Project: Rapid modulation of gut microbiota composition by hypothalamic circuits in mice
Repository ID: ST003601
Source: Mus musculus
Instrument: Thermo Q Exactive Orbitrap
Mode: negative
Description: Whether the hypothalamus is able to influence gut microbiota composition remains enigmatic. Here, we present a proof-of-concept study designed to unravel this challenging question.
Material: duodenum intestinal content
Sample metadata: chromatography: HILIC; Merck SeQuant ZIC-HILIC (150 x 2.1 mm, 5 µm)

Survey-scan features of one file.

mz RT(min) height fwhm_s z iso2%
494.2383 9.55 1.4e5 16 - -
328.1878 9.55 9.4e4 20 - -
557.2942 9.55 9.4e4 16 - -
212.9992 9.55 8.3e4 68 - -
498.2924 9.61 6.3e5 13 - -
444.2461 9.61 5.9e5 16 1 -
401.2045 9.61 5.7e5 13 - -
130.9585 9.61 4.9e5 26 - -
385.2096 9.61 4.3e5 32 - -
320.1287 9.61 4.3e5 13 - -
255.0575 9.61 4.2e5 10 - -
387.2249 9.61 3.6e5 16 - -
281.0909 9.61 3.5e5 10 - -
352.1285 9.61 2.8e5 13 - -
414.2356 9.61 2.8e5 13 - -
90.9815 9.61 2.7e5 55 - -
191.0205 9.61 2.6e5 35 - -
480.2227 9.61 2.5e5 20 - -
458.2616 9.61 2.3e5 23 - -
326.0946 9.61 2.1e5 13 - -
84.9518 9.61 2.0e5 35 - -
356.1059 9.61 1.9e5 13 - -
182.9972 9.61 1.5e5 35 - -
450.2122 9.61 1.4e5 13 - -
348.1237 9.61 1.4e5 13 - -
226.0130 9.61 1.2e5 13 - -
453.2124 9.61 1.2e5 32 - -
170.8719 9.61 1.1e5 16 - -
178.9783 9.61 9.3e4 16 - -
205.0361 9.61 9.1e4 81 - -
376.1525 9.61 8.5e4 13 - -
144.9929 9.61 7.9e4 16 - -
237.0619 9.61 7.5e4 16 - -
380.1593 9.61 7.0e4 13 - -
459.2457 9.66 6.3e5 13 1 -
82.9545 9.66 5.1e5 19 - -
68.9958 9.66 4.7e5 35 - -
642.3476 9.66 4.1e5 19 - -
429.2358 9.66 2.6e5 16 - -
344.1832 9.66 2.5e5 13 - -
439.1961 9.66 1.9e5 10 - -
355.1991 9.66 1.9e5 26 - -
334.1443 9.72 8.1e5 20 - -
488.2722 9.72 5.5e5 13 - -
294.1232 9.72 4.5e5 23 - -
86.0001 9.72 4.2e5 74 - -
393.1910 9.72 3.2e5 16 - -
395.1696 9.72 2.4e5 16 - -
314.1722 9.72 2.2e5 13 - -
296.1195 9.72 1.5e5 20 - -
462.2021 9.72 8.4e4 26 - -
253.0961 9.77 7.7e5 13 - -
470.2618 9.77 5.4e5 16 - -
512.2683 9.77 4.6e5 26 - -
456.2460 9.77 3.9e5 16 - -
187.8618 9.77 3.8e5 20 - -
189.8589 9.77 2.9e5 20 - -
255.0932 9.77 2.6e5 10 - -
545.2931 9.77 1.2e5 19 - -
303.1756 9.77 9.2e4 42 - -
703.3490 9.77 6.2e4 13 - -
585.2889 9.83 7.4e5 10 - -
292.1301 9.83 4.8e5 13 - -
387.1888 9.83 4.6e5 16 - -
445.2298 9.83 3.4e5 13 - -
375.1680 9.83 2.4e5 13 - -
399.1446 9.83 2.0e5 10 - -
529.2966 9.83 1.7e5 19 - -
341.1832 9.83 1.6e5 29 - -
502.2510 9.83 1.4e5 23 - -
486.2361 9.83 6.7e4 16 - -
131.0725 9.83 5.9e4 109 - -
397.1830 9.88 8.4e5 10 - -
367.1724 9.88 6.0e5 10 - -
85.0300 9.88 5.4e5 13 - -
313.0534 9.88 3.6e5 16 - -
125.0257 9.88 3.4e5 13 - -
293.0487 9.88 3.0e5 13 - -
279.0986 9.88 2.1e5 13 - -
428.2510 9.88 2.1e5 13 - -
263.0172 9.88 2.0e5 13 - -
297.6149 9.88 1.7e5 26 - -
306.9995 9.88 1.4e5 23 - -
405.1809 9.88 1.3e5 26 - -
474.2566 9.88 1.2e5 23 - -
115.0414 9.88 1.1e5 29 - -
95.0147 9.88 1.0e5 38 - -
485.2722 9.88 9.2e4 23 - -
237.0255 9.88 8.0e4 29 - -
122.9770 9.88 6.6e4 19 - -
226.0723 9.93 8.3e5 10 - -
329.1831 9.93 8.1e5 16 - -
401.2044 9.93 8.0e5 13 1 -
332.1827 9.93 7.6e5 16 - -
302.1721 9.93 6.3e5 42 - -
269.0875 9.93 5.2e5 16 - -
394.1623 9.93 4.5e5 13 - -
165.0415 9.93 3.2e5 19 - -
359.1937 9.93 3.0e5 38 1 -
358.1177 9.93 2.9e5 13 - -
417.2355 9.93 2.8e5 13 - -
430.2307 9.93 2.8e5 16 - -
135.0197 9.93 2.5e5 64 - -
112.9891 9.93 2.1e5 29 - -
179.0677 9.93 1.8e5 19 - -
133.0208 9.93 1.8e5 54 - -
391.1665 9.93 1.7e5 16 - -
91.9910 9.93 1.2e5 55 - -
516.2660 9.93 7.8e4 29 - -
453.3055 9.93 5.8e4 19 - -
386.2045 9.99 6.1e5 16 - -
365.1598 9.99 5.1e5 13 - -
480.2227 9.99 3.3e5 9 - -
412.2204 9.99 2.3e5 19 - -
422.1806 9.99 1.6e5 22 - -
445.2502 9.99 1.1e5 16 - -
92.9755 9.99 1.0e5 128 - -
163.0817 10.04 8.0e5 9 - -
140.9874 10.04 6.8e5 67 - -
360.1779 10.04 3.3e5 19 - -
245.9843 10.09 5.9e5 25 - -
249.0915 10.09 5.4e5 13 - -
409.1863 10.09 3.9e5 19 - -
190.9294 10.09 1.9e5 22 - -
273.0200 10.09 1.9e5 25 - -
340.1459 10.09 1.1e5 19 - -
132.9557 10.09 9.6e4 16 - -
114.0209 10.09 9.4e4 35 - -
146.9398 10.09 7.5e4 32 - -
91.0199 10.09 5.7e4 25 - -
324.1334 10.14 5.7e5 41 1 30
134.8664 10.14 4.3e5 80 - -
378.1633 10.14 3.9e5 13 - -
487.2522 10.14 3.8e5 19 - -
278.1144 10.14 2.9e5 13 - -
389.2043 10.14 2.8e5 28 - -
346.1622 10.14 2.5e5 38 - -
400.2201 10.14 2.0e5 16 - -
166.9947 10.14 1.6e5 77 - -
471.2572 10.14 1.6e5 16 - -
300.1564 10.14 1.5e5 16 - -
133.0102 10.14 1.5e5 29 - -
90.9937 10.14 1.5e5 16 - -
390.8704 10.14 1.3e5 32 - -
500.2719 10.14 8.4e4 42 - -
244.1304 10.19 8.5e5 16 - -
254.0154 10.19 5.6e5 22 - -
352.1506 10.19 4.6e5 13 - -
403.2200 10.19 3.2e5 13 - -
249.9424 10.19 2.5e5 38 - -
114.0574 10.19 2.4e5 35 - -
472.2411 10.19 2.2e5 16 - -
439.1967 10.19 2.0e5 13 - -
267.9525 10.19 1.9e5 51 - -
381.1543 10.19 1.6e5 19 - -
486.2561 10.19 1.2e5 58 - -
157.9323 10.19 1.1e5 38 - -
188.9428 10.19 9.6e4 64 - -
245.9474 10.19 8.7e4 35 - -
134.0009 10.19 8.0e4 38 - -
175.9428 10.19 7.6e4 25 - -
128.9343 10.25 6.8e5 74 - -
187.8618 10.25 3.2e5 16 - -
345.1782 10.25 3.2e5 29 - -
221.9032 10.25 2.7e5 25 - -
280.1069 10.25 2.5e5 16 - -
189.8588 10.25 1.8e5 19 - -
203.9374 10.25 1.7e5 61 - -
228.9992 10.25 1.6e5 29 - -
96.0100 10.25 9.0e4 74 - -
139.0050 10.25 7.1e4 32 - -
186.0781 10.25 6.8e4 51 - -
199.0385 10.30 8.9e5 13 - -
332.1252 10.30 7.2e5 16 - -
146.0470 10.30 6.6e5 32 - -
73.0297 10.30 5.7e5 19 - -
229.9375 10.30 5.5e5 48 - -
142.9997 10.30 5.5e5 35 - -
259.8159 10.30 5.5e5 16 - -
129.0207 10.30 5.1e5 77 - -
210.9836 10.30 4.1e5 22 - -
218.0337 10.30 4.0e5 13 - -
391.2623 10.30 3.9e5 19 - -
200.9555 10.30 3.8e5 13 - -
201.8027 10.30 3.7e5 13 - -
174.0569 10.30 3.6e5 13 - -
138.9719 10.30 3.6e5 10 - -
154.0157 10.30 3.6e5 29 - -
130.0522 10.30 3.5e5 22 - -
145.0154 10.30 3.4e5 74 - -
164.0131 10.30 3.3e5 16 - -
201.0357 10.30 3.2e5 19 - -
190.0553 10.30 3.1e5 32 - -
172.0262 10.30 3.0e5 29 - -
229.0486 10.30 2.7e5 13 - -
208.0023 10.30 2.7e5 10 - -
145.0518 10.30 2.6e5 32 - -
146.0293 10.30 2.6e5 61 - -
365.2466 10.30 2.5e5 19 - -
233.9303 10.30 2.5e5 38 - -
78.9193 10.30 2.5e5 19 - -
116.0367 10.30 2.4e5 45 - -
103.0048 10.30 2.4e5 25 - -
187.0984 10.30 2.3e5 35 - -
84.9766 10.30 2.3e5 19 - -
187.0387 10.30 2.3e5 10 - -
425.1808 10.30 2.2e5 22 - -
172.0989 10.30 2.1e5 32 - -
150.9815 10.30 2.1e5 13 - -
187.0202 10.30 2.1e5 13 - -
102.0206 10.30 1.6e5 48 - -
213.0178 10.30 1.5e5 10 - -
102.9578 10.30 1.4e5 28 - -
134.0506 10.30 1.3e5 32 - -
219.8459 10.30 1.1e5 13 - -
161.0104 10.30 1.1e5 29 - -
133.0518 10.30 1.1e5 41 - -
82.9926 10.30 9.6e4 25 - -
63.9925 10.30 9.4e4 22 - -
163.0623 10.30 9.4e4 26 - -
159.0674 10.30 9.2e4 38 - -
226.0129 10.30 8.2e4 25 - -
84.0096 10.30 8.1e4 67 - -
201.1138 10.30 7.5e4 35 - -
178.9782 10.30 7.5e4 32 - -
302.0731 10.30 6.4e4 25 - -
261.8127 10.30 5.7e4 13 - -
195.0517 10.35 8.8e5 35 - -
245.1143 10.35 7.9e5 16 - -
303.2329 10.35 6.9e5 29 1 -
236.9714 10.35 6.8e5 16 - -
154.9997 10.35 6.3e5 29 - -
375.1885 10.35 5.3e5 13 - -
99.0096 10.35 3.6e5 32 - -
281.2484 10.35 3.2e5 26 - -
325.2384 10.35 3.2e5 26 - -
82.9546 10.35 3.0e5 16 - -
160.0626 10.35 2.4e5 29 - -
112.9891 10.35 2.4e5 32 - -
193.8161 10.35 2.4e5 16 - -
513.2672 10.35 2.4e5 25 - -
126.9063 10.35 2.3e5 32 - -
327.2541 10.35 2.0e5 16 - -
186.9347 10.35 1.9e5 48 - -
111.0101 10.35 1.8e5 19 - -
125.0005 10.35 1.7e5 26 - -
351.1526 10.35 1.6e5 16 - -
66.0098 10.35 1.3e5 41 - -
134.8960 10.35 1.2e5 16 - -
138.0209 10.35 1.0e5 87 - -
236.0052 10.35 9.7e4 29 - -
185.9482 10.35 9.4e4 22 - -
96.9610 10.35 9.1e4 25 - -
277.2172 10.35 8.2e4 41 - -
283.2643 10.35 8.1e4 42 - -
390.2078 10.35 8.0e4 19 - -
221.8427 10.35 7.9e4 19 - -
231.9199 10.35 7.8e4 28 - -
255.2330 10.35 7.3e4 51 - -
188.0936 10.35 6.7e4 41 - -
240.0810 10.35 5.9e4 29 - -
110.9771 10.35 5.5e4 32 - -
90.9805 10.41 3.8e5 19 - -
444.2099 10.41 3.5e5 10 - -
124.9563 10.41 3.2e5 19 - -
120.0137 10.41 2.4e5 26 - -
371.1940 10.41 2.0e5 16 - -
387.1887 10.41 1.9e5 22 - -
90.9853 10.41 8.5e4 70 - -
153.0204 10.41 4.4e4 16 - -
318.1671 10.46 7.9e5 25 - -
301.1517 10.46 6.1e5 19 - -
91.0277 10.46 4.1e5 22 - -
354.1437 10.46 3.8e5 10 - -
146.0834 10.46 2.9e5 16 - -
248.9220 10.46 1.9e5 29 - -
196.0752 10.46 1.2e5 13 - -
126.0322 10.46 1.1e5 89 - -
356.1413 10.46 9.3e4 19 - -
181.0516 10.46 6.9e4 35 - -
401.2913 10.51 6.0e5 29 1 -
151.0623 10.51 4.3e5 35 - -
178.0519 10.51 4.2e5 32 - -
190.0189 10.51 3.8e5 13 - -
147.0310 10.51 3.6e5 38 - -
327.2330 10.51 3.6e5 29 - -
614.3174 10.51 3.4e5 16 1 -
218.1038 10.51 2.5e5 35 - -
313.2384 10.51 2.1e5 38 - -
224.1296 10.51 2.1e5 19 - -
112.0417 10.51 2.1e5 13 - -
223.0464 10.51 1.8e5 57 - -
277.0863 10.51 1.7e5 13 - -
189.0414 10.51 1.7e5 32 - -
297.2434 10.51 1.6e5 32 - -
373.1729 10.51 1.6e5 10 - -
302.1359 10.51 1.4e5 29 - -
237.0619 10.51 1.4e5 35 - -
299.2592 10.51 1.3e5 19 - -
397.2596 10.51 1.2e5 38 - -
113.0006 10.51 1.2e5 32 - -
227.0774 10.51 1.1e5 73 - -
202.1092 10.51 1.0e5 32 - -
162.0242 10.51 1.0e5 32 - -
311.2228 10.51 9.5e4 35 - -
137.0256 10.51 8.5e4 32 - -
147.0134 10.51 8.4e4 32 - -
206.0829 10.51 7.2e4 38 - -
132.0314 10.51 6.6e4 32 - -
100.9345 10.51 5.9e4 13 - -
177.0414 10.57 8.5e5 32 1 25
219.0150 10.57 7.8e5 29 1 -
151.0272 10.57 7.7e5 67 1 7
258.1458 10.57 7.0e5 10 - -
163.0260 10.57 5.9e5 170 - -
197.0674 10.57 5.7e5 32 - -
375.2753 10.57 4.7e5 29 1 -
158.0833 10.57 4.6e5 35 - -
315.1676 10.57 3.8e5 13 - -
222.0270 10.57 3.2e5 38 - -
329.1829 10.57 2.6e5 16 - -
163.0412 10.57 2.5e5 35 - -
430.2310 10.57 2.4e5 16 - -
423.2750 10.57 2.4e5 48 - -
181.0727 10.57 2.1e5 35 - -
192.0675 10.57 2.0e5 51 - -
295.2279 10.57 2.0e5 29 - -
88.9886 10.57 1.9e5 35 - -
188.0572 10.57 1.7e5 38 - -
137.1057 10.57 1.7e5 39 - -
202.0364 10.57 1.5e5 29 - -
386.2045 10.57 1.4e5 16 - -
162.0572 10.57 1.4e5 22 - -
176.0396 10.57 1.4e5 42 - -
122.0261 10.57 1.4e5 48 - -
248.0776 10.57 1.4e5 58 - -
144.0314 10.57 1.2e5 45 - -
173.0576 10.57 1.2e5 54 - -
125.0368 10.57 1.1e5 32 - -
88.0045 10.57 1.1e5 109 - -
460.2409 10.57 1.0e5 19 - -
172.9588 10.57 9.7e4 74 - -
131.0475 10.57 9.6e4 38 - -
293.2121 10.57 9.3e4 32 - -
271.2274 10.57 9.2e4 45 - -
269.0876 10.57 8.7e4 16 - -
201.0889 10.57 8.7e4 51 - -
218.0311 10.57 8.6e4 16 - -
187.0732 10.57 8.2e4 64 - -
200.0937 10.57 7.5e4 48 - -
371.2076 10.57 7.0e4 45 - -
206.0465 10.57 6.8e4 58 - -
138.0322 10.57 6.2e4 22 - -
126.0209 10.57 5.7e4 35 - -
241.1196 10.57 4.8e4 83 - -
203.0680 10.57 4.5e4 16 - -
117.0571 10.57 4.1e4 26 - -
244.1304 10.62 8.2e5 13 - -
116.0730 10.62 7.6e5 54 - -
230.1149 10.62 5.0e5 13 - -
124.0417 10.62 4.4e5 16 - -
90.9815 10.62 3.7e5 16 - -
129.0570 10.62 3.4e5 73 - -
91.0282 10.62 3.1e5 10 - -
144.0677 10.62 2.3e5 42 - -
221.0306 10.62 1.7e5 42 - -
142.0521 10.62 1.6e5 118 - -
135.0464 10.62 1.3e5 38 - -
122.0869 10.62 1.3e5 35 - -
453.2858 10.62 7.1e4 134 - -
185.0575 10.62 6.1e4 106 - -
128.9549 10.68 6.6e5 16 - -
128.9536 10.68 2.8e5 10 - -
145.9509 10.68 1.7e5 19 - -
190.0517 10.68 1.0e5 51 - -
466.8029 10.73 7.7e5 13 - -
128.9649 10.73 7.0e5 16 - -
120.9290 10.73 4.8e5 19 - -
203.1042 10.73 4.6e5 13 - -
128.9674 10.73 3.7e5 16 - -
716.6904 10.73 2.5e5 16 - -
286.8533 10.73 2.0e5 16 - -
172.9865 10.73 2.0e5 16 - -
300.8782 10.73 1.9e5 10 - -
128.9688 10.73 1.7e5 13 - -
202.8928 10.73 1.5e5 16 - -
370.8150 10.73 1.3e5 13 - -
288.8507 10.73 1.1e5 13 - -
280.9083 10.73 1.0e5 16 - -
132.9630 10.73 8.1e4 16 - -
84.9695 10.73 8.0e4 13 - -
289.0675 10.73 7.8e4 74 - -
424.2784 10.73 6.5e4 29 - -
364.8699 10.73 5.7e4 16 - -
632.7292 10.78 4.9e5 16 - -
91.0272 10.78 3.8e5 45 - -
634.7282 10.78 2.6e5 16 - -
185.0939 10.78 1.8e5 32 - -
204.0672 10.78 8.9e4 67 - -
142.9763 10.78 6.9e4 13 - -
